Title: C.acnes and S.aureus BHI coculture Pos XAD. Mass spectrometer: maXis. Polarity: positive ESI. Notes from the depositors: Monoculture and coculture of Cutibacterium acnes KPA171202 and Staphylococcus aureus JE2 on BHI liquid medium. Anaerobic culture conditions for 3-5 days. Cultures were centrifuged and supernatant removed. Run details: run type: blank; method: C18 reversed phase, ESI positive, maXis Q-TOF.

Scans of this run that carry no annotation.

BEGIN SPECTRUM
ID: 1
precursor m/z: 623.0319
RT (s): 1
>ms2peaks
289.9441/4
331.9543/8
351.9593/7
353.9556/4
373.9634/4
393.9696/20
413.9764/13
415.9719/11
455.9873/18
457.9826/5
475.9930/17
477.9882/35
540.0049/91
541.0073/11
558.0167/31
559.0190/4
623.0319/100
END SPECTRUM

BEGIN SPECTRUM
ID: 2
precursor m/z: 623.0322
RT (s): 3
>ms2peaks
269.9360/4
287.9460/4
289.9430/8
290.9271/4
291.9363/4
329.9555/5
331.9523/11
351.9596/8
353.9530/5
393.9702/20
413.9756/14
415.9716/12
455.9861/18
457.9835/7
475.9926/19
477.9892/37
540.0055/92
541.0083/12
558.0162/31
623.0317/100
END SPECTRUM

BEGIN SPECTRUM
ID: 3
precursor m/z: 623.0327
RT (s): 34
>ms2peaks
125.9892/4
269.9354/5
289.9406/7
291.9362/4
331.9532/13
333.9492/4
351.9570/7
393.9687/23
395.9657/4
413.9752/15
415.9712/15
455.9850/20
457.9811/7
475.9917/21
477.9874/40
478.9882/5
540.0051/100
541.0100/12
558.0152/32
623.0322/95
END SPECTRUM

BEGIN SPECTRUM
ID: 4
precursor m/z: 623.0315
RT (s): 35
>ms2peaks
289.9438/6
329.9587/4
331.9550/8
351.9600/8
353.9575/4
373.9618/4
393.9699/19
413.9769/14
415.9731/12
455.9861/18
457.9857/5
475.9928/19
477.9886/37
478.9900/4
540.0056/92
541.0067/11
558.0176/28
623.0319/100
END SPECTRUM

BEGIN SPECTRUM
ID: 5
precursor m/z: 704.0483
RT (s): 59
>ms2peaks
132.9866/5
239.0751/5
265.9633/8
291.0961/7
337.9405/5
355.0973/5
371.1529/6
451.9806/6
554.9009/5
602.0325/11
643.8936/5
644.0120/100
645.0135/6
END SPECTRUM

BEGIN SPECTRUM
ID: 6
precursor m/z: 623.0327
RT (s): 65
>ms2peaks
289.9437/6
290.9282/4
331.9527/10
351.9577/8
353.9577/4
393.9692/18
395.9673/4
413.9763/13
415.9711/12
455.9848/17
457.9838/6
475.9927/20
477.9905/36
540.0057/93
541.0095/12
558.0167/31
623.0321/100
END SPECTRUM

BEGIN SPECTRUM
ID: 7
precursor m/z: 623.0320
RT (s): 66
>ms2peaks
204.9724/4
289.9421/6
331.9525/8
351.9575/7
353.9564/4
393.9709/20
395.9652/4
413.9760/17
415.9719/12
455.9857/20
457.9818/5
475.9933/19
477.9873/35
478.9846/4
540.0056/100
541.0090/11
558.0165/31
623.0323/100
END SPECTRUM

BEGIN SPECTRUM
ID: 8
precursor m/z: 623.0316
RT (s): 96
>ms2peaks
287.9470/4
289.9403/6
331.9534/12
351.9590/9
353.9554/5
373.9621/4
393.9698/20
395.9678/4
413.9765/12
415.9722/15
455.9878/19
457.9800/5
475.9944/21
477.9888/39
478.9861/5
540.0056/92
541.0077/12
558.0159/31
559.0204/4
623.0317/100
END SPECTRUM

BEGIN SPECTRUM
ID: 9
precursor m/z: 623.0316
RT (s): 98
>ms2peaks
289.9422/6
331.9545/10
333.9477/4
351.9603/8
353.9566/5
393.9690/20
413.9762/12
415.9726/11
455.9854/15
457.9818/6
475.9921/21
477.9872/36
478.9840/4
540.0048/92
541.0090/11
558.0144/27
559.0177/5
623.0312/100
END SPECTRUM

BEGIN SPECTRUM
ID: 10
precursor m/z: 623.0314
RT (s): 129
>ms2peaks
287.9466/4
289.9424/6
329.9588/4
331.9518/11
333.9491/4
349.9611/4
351.9593/9
353.9544/4
373.9665/5
393.9691/19
395.9697/5
413.9766/13
415.9714/12
455.9865/21
457.9806/7
475.9931/20
477.9887/38
478.9865/4
540.0059/91
541.0068/11
558.0163/32
623.0323/100
END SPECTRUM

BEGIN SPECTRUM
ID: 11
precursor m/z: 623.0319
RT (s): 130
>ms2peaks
287.9492/4
289.9420/6
290.9261/4
331.9515/12
351.9597/9
353.9570/5
393.9702/21
395.9670/5
413.9750/15
415.9717/14
455.9869/20
457.9843/5
475.9931/23
477.9893/36
478.9908/4
540.0054/100
541.0101/11
558.0159/31
559.0210/5
623.0314/99
END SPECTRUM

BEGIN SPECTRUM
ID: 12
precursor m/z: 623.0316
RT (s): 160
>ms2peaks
287.9489/4
289.9420/7
331.9539/12
351.9589/7
353.9550/5
393.9689/19
413.9742/15
415.9720/14
455.9873/19
457.9810/6
475.9936/20
477.9886/41
478.9854/6
540.0051/99
541.0094/13
558.0157/33
623.0310/100
END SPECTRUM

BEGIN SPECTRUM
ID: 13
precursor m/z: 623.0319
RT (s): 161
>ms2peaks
287.9455/4
289.9436/5
331.9532/9
333.9507/4
351.9577/7
353.9518/4
373.9634/4
393.9711/20
413.9762/12
415.9717/13
455.9872/17
457.9802/7
475.9931/19
477.9887/35
478.9893/4
540.0066/90
541.0074/10
558.0162/30
559.0187/5
623.0317/100
END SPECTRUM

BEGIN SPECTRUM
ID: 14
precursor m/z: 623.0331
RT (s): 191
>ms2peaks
289.9425/5
331.9528/10
351.9580/7
373.9647/4
393.9702/18
413.9753/11
415.9726/13
455.9853/18
457.9829/5
475.9934/19
477.9883/34
540.0044/89
541.0109/11
558.0151/30
559.0213/4
623.0316/100
END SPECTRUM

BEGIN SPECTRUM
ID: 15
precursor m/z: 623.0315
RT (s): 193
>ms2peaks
125.9907/4
269.9358/4
287.9482/5
289.9429/6
290.9281/4
291.9414/4
331.9547/11
351.9612/9
353.9538/4
373.9641/4
393.9715/18
395.9685/5
413.9773/13
415.9745/11
455.9884/21
457.9816/6
475.9956/19
477.9896/37
540.0069/98
541.0100/12
558.0164/33
623.0311/100
END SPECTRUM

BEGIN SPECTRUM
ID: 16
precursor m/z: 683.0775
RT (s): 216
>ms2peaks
540.0082/14
622.0310/100
623.0405/17
END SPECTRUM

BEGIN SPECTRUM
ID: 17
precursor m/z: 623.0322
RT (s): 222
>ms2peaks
289.9420/5
290.9284/4
311.9459/5
329.9580/5
331.9535/10
333.9487/4
351.9576/8
353.9550/4
373.9619/4
393.9701/18
395.9683/4
413.9769/16
415.9715/11
455.9853/18
457.9858/7
475.9926/21
477.9887/34
540.0051/88
541.0059/11
558.0175/30
559.0230/5
623.0315/100
END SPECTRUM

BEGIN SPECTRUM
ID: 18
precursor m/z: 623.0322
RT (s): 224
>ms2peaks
269.9364/5
289.9429/5
290.9288/4
291.9323/4
331.9521/12
351.9599/6
353.9547/6
393.9700/22
395.9639/4
413.9784/13
415.9707/11
455.9860/19
457.9832/5
475.9919/20
477.9883/35
478.9892/5
540.0051/91
541.0099/10
558.0165/33
559.0212/4
623.0322/100
END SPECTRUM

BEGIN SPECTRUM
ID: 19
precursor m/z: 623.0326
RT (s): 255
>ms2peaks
289.9438/5
290.9249/4
329.9575/4
331.9522/11
351.9586/9
353.9521/5
373.9644/5
393.9698/20
411.9793/4
413.9756/11
415.9712/14
455.9851/16
457.9838/5
475.9935/22
477.9876/37
478.9888/4
540.0051/97
541.0074/12
558.0153/31
623.0304/100
END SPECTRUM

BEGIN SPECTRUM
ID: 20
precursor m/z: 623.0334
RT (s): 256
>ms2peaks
289.9433/4
290.9264/4
291.9371/4
331.9525/10
351.9587/8
353.9545/4
391.9764/4
393.9679/19
395.9637/4
413.9751/15
415.9709/12
455.9857/17
457.9849/6
475.9943/18
477.9886/33
478.9883/5
540.0042/90
541.0089/11
558.0162/29
623.0314/100
END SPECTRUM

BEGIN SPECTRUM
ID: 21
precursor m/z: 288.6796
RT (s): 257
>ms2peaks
110.0697/87
111.0741/10
116.0688/37
138.0670/5
178.1319/31
179.1436/4
206.1271/11
211.1420/4
223.1542/100
224.1573/15
234.1223/7
251.1494/54
252.1506/8
END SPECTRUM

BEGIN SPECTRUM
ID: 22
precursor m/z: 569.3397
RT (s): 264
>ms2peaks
129.1028/4
198.1258/4
213.0860/10
226.1145/14
230.1130/100
231.1266/6
339.2053/8
468.2444/19
END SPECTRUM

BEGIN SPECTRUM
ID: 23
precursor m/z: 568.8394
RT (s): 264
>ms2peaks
129.1013/5
133.0603/5
213.0813/7
226.1194/22
228.1721/9
230.1112/100
231.1129/13
339.2015/22
468.2456/19
END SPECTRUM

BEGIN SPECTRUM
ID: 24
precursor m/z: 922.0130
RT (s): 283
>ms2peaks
159.0697/5
167.0291/8
200.0486/6
201.1243/12
211.1483/7
212.1029/6
226.0918/6
229.1504/9
237.1333/7
261.1310/5
274.0922/31
275.0952/10
366.1299/6
392.2164/6
568.3000/6
600.8531/6
637.0140/7
666.2770/5
678.7134/6
725.1396/6
726.6407/6
922.0143/100
END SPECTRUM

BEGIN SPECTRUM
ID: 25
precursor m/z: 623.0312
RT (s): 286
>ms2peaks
125.9908/4
287.9495/5
289.9439/6
331.9521/10
333.9460/4
351.9583/7
393.9693/24
395.9695/5
413.9760/15
415.9712/15
455.9882/20
457.9835/7
475.9944/25
477.9911/34
540.0063/99
541.0063/13
558.0162/32
559.0150/5
623.0317/100
END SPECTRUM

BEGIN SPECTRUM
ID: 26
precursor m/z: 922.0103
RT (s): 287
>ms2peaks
161.0280/6
179.0377/5
186.0776/9
204.0882/10
229.1546/5
274.0916/25
287.1394/5
307.0921/7
332.1659/7
344.1814/5
361.1516/6
397.1391/5
397.2022/5
423.8079/5
440.2576/8
454.9697/5
504.2140/5
516.2402/5
580.2864/6
789.9911/6
902.5833/5
922.0149/100
END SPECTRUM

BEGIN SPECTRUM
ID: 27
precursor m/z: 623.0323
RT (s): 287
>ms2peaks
125.9903/4
287.9484/4
289.9407/5
291.9367/4
331.9546/14
351.9601/9
353.9550/5
391.9750/4
393.9695/21
395.9675/4
413.9756/16
415.9731/14
455.9861/18
457.9842/6
475.9938/22
477.9892/38
540.0065/94
541.0085/12
558.0168/31
559.0289/4
623.0319/100
END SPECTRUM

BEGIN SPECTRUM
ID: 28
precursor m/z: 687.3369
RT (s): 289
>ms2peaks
148.0596/10
167.0810/8
183.1472/13
212.1028/23
217.0821/46
229.1541/100
231.1569/7
246.0374/7
309.1422/7
332.1608/8
440.2527/39
441.2521/11
526.2458/7
534.2218/13
603.2596/7
619.2919/13
619.3367/8
622.0546/9
623.0316/24
624.0383/7
647.3017/11
649.9863/8
END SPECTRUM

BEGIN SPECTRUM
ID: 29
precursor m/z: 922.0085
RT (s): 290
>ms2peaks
112.0483/19
141.0639/19
147.0727/19
179.0445/23
184.0604/21
197.0376/33
204.0866/33
229.1532/58
234.1444/19
244.1245/21
264.0653/20
274.0900/100
292.1059/50
341.1806/36
359.1296/19
509.9615/21
510.1923/25
563.2794/20
621.8740/29
636.7051/21
737.7931/22
760.5167/25
END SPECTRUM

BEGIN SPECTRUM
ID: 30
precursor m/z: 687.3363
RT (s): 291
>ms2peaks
211.1485/4
212.1039/28
217.0824/31
229.1546/100
230.1489/7
288.1205/5
309.1441/8
343.2033/5
440.2544/17
441.2450/6
534.2186/9
623.0397/6
624.0314/4
647.3023/9
END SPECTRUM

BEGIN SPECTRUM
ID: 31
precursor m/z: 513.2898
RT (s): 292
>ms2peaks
120.0796/14
148.0592/5
171.1506/18
181.0926/6
195.1109/10
199.1429/10
208.1057/5
209.0932/11
217.1347/14
227.0999/8
245.1131/100
246.1126/8
261.1599/5
283.1288/12
342.1860/13
343.1751/5
359.2179/6
426.2111/6
427.2750/7
455.2682/28
472.2925/13
486.2650/7
END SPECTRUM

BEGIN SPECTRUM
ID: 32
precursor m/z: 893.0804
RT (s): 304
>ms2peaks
126.0528/11
144.0531/7
167.0347/15
186.0727/19
204.0871/31
205.0876/8
213.0828/10
214.0678/7
230.1127/100
231.1098/8
274.0929/89
275.0968/13
292.1017/30
301.0694/8
366.1451/7
383.2279/10
495.1858/10
594.3228/13
627.3458/7
728.4056/7
772.3987/6
838.4274/8
END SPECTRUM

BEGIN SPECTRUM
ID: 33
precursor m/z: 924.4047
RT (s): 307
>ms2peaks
204.0852/10
274.0903/17
279.0863/6
292.1043/4
301.0732/100
302.0738/25
303.0706/9
366.1426/5
922.0125/28
END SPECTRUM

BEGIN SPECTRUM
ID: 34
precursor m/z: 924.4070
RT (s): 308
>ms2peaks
167.0322/5
204.0856/13
229.1517/8
274.0919/20
292.1021/8
301.0715/100
302.0711/12
303.0692/10
922.0115/26
END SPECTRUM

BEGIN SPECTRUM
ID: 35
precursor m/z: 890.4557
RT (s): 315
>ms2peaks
138.0529/9
144.0629/7
167.0341/6
186.0760/19
204.0859/44
230.1112/84
238.0684/7
256.0801/12
274.0905/100
275.0943/15
292.0999/47
293.1013/6
337.2214/6
365.2208/10
495.1794/12
594.3207/15
609.3419/7
644.0134/7
728.4085/7
772.4115/6
838.4493/11
839.4402/7
END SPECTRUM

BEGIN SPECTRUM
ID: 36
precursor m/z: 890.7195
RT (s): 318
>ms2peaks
167.0338/9
168.0682/5
179.0315/7
186.0745/16
204.0851/25
214.0683/5
215.0565/4
230.1119/70
231.1160/9
256.0807/15
274.0909/100
275.0967/14
292.1006/34
337.2227/7
344.1781/5
365.2176/14
366.1416/6
495.1793/8
594.3297/9
710.3927/4
728.3969/6
838.4584/7
END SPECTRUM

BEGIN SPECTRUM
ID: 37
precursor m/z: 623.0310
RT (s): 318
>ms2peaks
287.9471/5
289.9435/6
290.9265/4
331.9529/10
351.9593/7
353.9541/5
393.9700/19
413.9746/13
415.9708/11
455.9865/17
457.9838/5
475.9939/22
477.9879/41
478.9814/4
540.0063/100
541.0123/10
558.0167/31
623.0323/98
END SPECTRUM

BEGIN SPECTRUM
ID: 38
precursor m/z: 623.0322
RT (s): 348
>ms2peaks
269.9398/4
289.9404/6
290.9306/5
291.9403/4
331.9515/11
333.9454/5
351.9544/8
353.9536/6
373.9619/5
393.9698/20
395.9637/4
413.9747/11
415.9717/14
455.9868/22
457.9824/4
475.9948/17
477.9893/38
478.9845/5
540.0054/94
541.0084/14
558.0153/33
623.0324/100
END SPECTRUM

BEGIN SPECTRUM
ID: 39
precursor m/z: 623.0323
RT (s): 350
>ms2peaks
269.9360/5
287.9470/5
289.9446/7
329.9573/5
331.9524/10
333.9494/4
351.9605/8
353.9569/5
373.9630/4
393.9691/18
413.9770/15
415.9721/14
455.9881/16
457.9837/7
475.9919/25
477.9895/39
478.9860/5
540.0054/97
541.0082/14
558.0157/31
559.0170/5
623.0331/100
END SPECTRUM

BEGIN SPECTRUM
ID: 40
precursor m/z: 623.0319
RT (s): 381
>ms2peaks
269.9356/5
287.9459/5
289.9418/5
329.9589/5
331.9529/11
333.9489/4
351.9577/7
353.9520/5
393.9713/22
395.9681/4
413.9757/19
415.9731/16
455.9880/18
457.9828/8
475.9939/20
477.9904/39
478.9884/5
540.0062/92
541.0082/12
558.0191/27
559.0165/5
623.0320/100
END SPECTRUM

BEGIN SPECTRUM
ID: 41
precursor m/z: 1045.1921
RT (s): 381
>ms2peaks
167.0311/9
169.1285/8
200.1138/7
204.0848/31
227.0999/7
228.1321/7
229.1523/7
230.1117/8
256.0778/7
274.0912/100
275.0978/11
279.1268/6
292.1021/40
344.1800/69
345.1834/12
496.1836/9
583.3189/11
584.3306/7
657.2335/7
926.5120/11
927.5044/7
928.5162/7
END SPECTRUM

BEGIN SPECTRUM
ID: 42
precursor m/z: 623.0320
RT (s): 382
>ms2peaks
125.9912/4
287.9470/6
289.9403/7
291.9378/4
311.9420/5
331.9532/12
333.9476/5
351.9607/5
353.9535/5
373.9648/5
393.9701/24
413.9790/12
415.9731/14
455.9868/19
457.9833/8
475.9932/20
477.9881/36
478.9885/4
540.0060/98
541.0093/13
558.0162/31
623.0327/100
END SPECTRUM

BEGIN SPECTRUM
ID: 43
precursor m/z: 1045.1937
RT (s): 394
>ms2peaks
126.0567/7
186.0749/10
204.0815/20
215.0613/7
227.1023/13
232.0830/6
245.1152/5
274.0899/100
275.0935/13
292.1009/65
293.1045/17
310.1098/6
344.1802/74
345.1864/16
346.1863/6
472.2376/7
495.1821/13
583.3170/15
585.3239/11
657.2339/8
926.4998/15
927.4919/13
END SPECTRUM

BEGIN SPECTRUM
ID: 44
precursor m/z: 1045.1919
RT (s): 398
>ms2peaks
126.0527/8
167.0326/8
186.0711/10
204.0834/34
227.1015/5
244.1277/5
245.1094/6
274.0920/100
275.0957/14
292.1000/51
344.1819/81
345.1827/15
366.1364/9
428.2154/5
495.1836/14
583.3329/12
584.3354/10
585.3260/6
657.2350/10
926.4901/18
927.5090/8
948.3267/6
END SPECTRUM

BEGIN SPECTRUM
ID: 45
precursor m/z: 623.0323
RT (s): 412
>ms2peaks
269.9352/4
287.9435/5
289.9424/8
290.9259/4
291.9411/7
311.9466/5
331.9515/10
333.9493/5
351.9613/9
373.9662/5
393.9698/22
413.9743/14
415.9703/13
455.9879/19
457.9812/7
475.9937/22
477.9893/40
478.9882/7
540.0063/95
541.0065/12
558.0171/37
623.0329/100
END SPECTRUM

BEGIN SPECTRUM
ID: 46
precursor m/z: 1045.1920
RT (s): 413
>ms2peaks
167.0289/7
178.0511/6
186.0677/6
197.0456/6
204.0835/26
227.1025/11
230.1181/7
274.0908/100
275.0967/6
292.0999/51
344.1795/63
345.1885/21
366.1478/6
454.1512/9
472.2437/9
495.1737/13
583.3309/18
584.3159/10
657.2497/6
926.4988/23
927.4875/8
948.3468/6
END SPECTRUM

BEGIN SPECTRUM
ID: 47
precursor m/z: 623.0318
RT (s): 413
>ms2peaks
204.9723/5
267.9397/4
287.9478/6
289.9409/6
291.9380/5
311.9447/5
331.9528/12
351.9593/11
353.9556/4
393.9713/22
413.9757/14
415.9715/15
455.9877/22
457.9850/6
475.9911/27
477.9879/45
478.9833/4
540.0064/100
541.0085/11
558.0154/37
623.0317/95
END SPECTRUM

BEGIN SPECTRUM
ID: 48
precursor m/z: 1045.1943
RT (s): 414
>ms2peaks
121.0272/8
167.0331/7
186.0714/8
198.0452/8
204.0857/31
216.0510/7
227.1002/16
230.1082/6
274.0920/100
275.0906/17
276.0981/6
292.1032/60
293.1155/10
344.1814/63
345.1852/16
366.1423/9
455.2680/6
495.1756/16
583.3219/28
926.5060/13
927.4894/12
928.5112/9
END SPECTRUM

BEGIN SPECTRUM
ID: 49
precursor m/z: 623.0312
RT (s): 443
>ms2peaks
287.9511/5
289.9414/10
290.9276/5
291.9375/6
329.9594/6
331.9537/11
333.9478/6
349.9632/4
351.9605/9
393.9708/24
395.9646/6
413.9766/14
415.9737/17
455.9856/19
457.9850/6
475.9918/24
477.9892/43
478.9863/5
540.0059/98
541.0082/15
558.0154/36
623.0334/100
END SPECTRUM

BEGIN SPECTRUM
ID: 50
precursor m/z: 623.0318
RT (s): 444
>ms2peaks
269.9345/5
289.9386/6
290.9269/5
311.9470/6
331.9537/14
351.9557/7
373.9626/5
391.9714/5
393.9695/27
395.9658/6
413.9767/14
415.9736/15
455.9878/19
457.9834/8
475.9928/28
477.9869/37
478.9922/5
540.0067/100
541.0084/14
558.0147/29
559.0190/5
623.0320/88
END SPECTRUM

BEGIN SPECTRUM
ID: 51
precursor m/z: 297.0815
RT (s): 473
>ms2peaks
136.0756/5
144.0861/5
214.0474/6
225.0409/31
226.0449/10
227.0239/15
229.0224/6
237.1495/6
248.9799/8
249.9846/5
265.0184/9
266.0102/7
266.9980/48
267.9971/8
281.0491/29
282.0751/5
283.0302/100
284.0326/24
285.0267/18
END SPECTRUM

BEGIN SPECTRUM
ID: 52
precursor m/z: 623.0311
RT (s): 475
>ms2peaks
269.9372/4
287.9457/4
289.9420/7
290.9244/8
331.9539/11
351.9555/10
353.9518/5
373.9684/4
393.9712/24
395.9657/7
413.9775/19
415.9738/16
455.9869/22
457.9794/7
475.9928/23
477.9878/31
478.9864/5
540.0069/100
541.0079/15
558.0146/32
623.0344/89
END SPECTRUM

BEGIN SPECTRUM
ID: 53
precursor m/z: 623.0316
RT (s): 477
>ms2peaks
269.9366/6
287.9459/5
291.9417/4
292.9228/5
331.9526/9
351.9582/8
353.9538/5
373.9644/5
391.9782/4
393.9685/25
395.9610/7
413.9737/15
415.9722/11
455.9870/15
457.9795/8
475.9924/21
477.9902/39
540.0056/100
541.0104/12
558.0189/31
559.0186/4
623.0326/86
END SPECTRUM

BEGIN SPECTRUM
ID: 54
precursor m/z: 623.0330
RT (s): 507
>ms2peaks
125.9897/6
269.9338/6
274.9345/5
289.9390/5
291.9364/5
331.9533/16
351.9606/6
393.9683/23
395.9642/6
413.9760/18
415.9733/19
455.9872/26
457.9796/5
475.9925/25
477.9908/51
478.9869/6
540.0054/100
541.0127/13
558.0163/36
559.0195/5
602.0210/5
623.0316/100
END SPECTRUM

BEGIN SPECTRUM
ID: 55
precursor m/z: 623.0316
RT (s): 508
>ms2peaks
204.9739/7
269.9315/5
287.9465/4
291.9348/4
331.9539/14
351.9602/10
353.9543/7
393.9688/23
395.9656/4
411.9799/4
413.9772/15
415.9691/13
416.9662/4
455.9859/21
457.9821/9
475.9919/26
477.9877/39
494.0029/5
540.0073/85
541.0082/14
558.0179/30
623.0325/100
END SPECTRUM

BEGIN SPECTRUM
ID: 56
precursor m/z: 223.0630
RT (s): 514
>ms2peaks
132.9595/64
134.0654/69
166.0412/70
191.0005/63
196.0912/55
207.0305/100
209.0155/76
END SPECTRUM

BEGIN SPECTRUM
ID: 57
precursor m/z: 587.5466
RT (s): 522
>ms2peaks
107.9660/5
176.0617/6
229.1516/6
237.1181/5
301.1317/8
319.1157/5
587.5519/100
END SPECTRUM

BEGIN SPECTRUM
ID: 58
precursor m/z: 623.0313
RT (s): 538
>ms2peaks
125.9907/5
289.9431/6
291.9406/6
331.9549/13
351.9568/14
353.9536/5
373.9658/4
393.9694/22
394.9648/4
413.9780/14
415.9702/14
455.9871/26
457.9809/4
475.9950/21
477.0003/5
477.9907/38
478.9865/5
540.0052/100
541.0059/8
558.0152/32
623.0307/97
END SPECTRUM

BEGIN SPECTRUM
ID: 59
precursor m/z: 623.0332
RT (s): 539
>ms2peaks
269.9364/5
287.9460/5
289.9418/8
309.9495/4
331.9515/14
333.9507/6
351.9577/9
353.9508/5
393.9684/26
395.9642/5
411.9792/5
413.9780/15
415.9705/13
416.9709/5
455.9878/22
457.9825/7
475.9949/28
477.9893/38
540.0059/90
541.0090/12
558.0192/30
623.0330/100
END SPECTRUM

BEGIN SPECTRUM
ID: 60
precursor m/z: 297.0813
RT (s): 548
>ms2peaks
112.0786/4
133.0800/5
194.1424/4
223.0948/5
225.0412/22
227.0175/6
242.2019/4
248.9799/7
265.0135/7
266.0046/4
266.9999/37
267.9949/5
268.9943/12
281.0539/21
282.0565/7
283.0312/100
284.0305/22
285.0307/13
286.0233/6
END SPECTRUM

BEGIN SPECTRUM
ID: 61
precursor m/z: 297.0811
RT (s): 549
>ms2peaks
107.0866/17
125.0555/16
162.0429/15
169.0874/14
190.9945/16
197.2014/17
199.1300/15
225.0425/64
230.0031/20
250.1556/14
265.0142/39
266.9945/100
281.0497/91
281.1573/14
283.0292/98
284.0329/66
285.0284/69
END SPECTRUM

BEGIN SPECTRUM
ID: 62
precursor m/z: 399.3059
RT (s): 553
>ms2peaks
115.0700/3
121.0669/3
140.0670/3
148.0416/4
201.0833/4
208.0906/3
234.1092/3
254.1376/3
266.0066/3
290.0687/3
291.1680/11
295.2014/3
315.0307/3
336.2264/12
337.2399/3
397.2839/3
399.3051/100
END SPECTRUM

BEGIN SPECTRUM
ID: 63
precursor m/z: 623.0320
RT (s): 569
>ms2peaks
125.9908/4
287.9489/4
289.9404/5
291.9411/4
329.9571/5
331.9564/11
333.9500/5
351.9614/8
353.9563/5
373.9603/4
393.9698/22
413.9779/14
415.9760/11
455.9875/18
457.9839/5
475.9947/24
477.9905/32
478.9891/6
540.0050/100
541.0115/7
558.0170/30
623.0310/73
END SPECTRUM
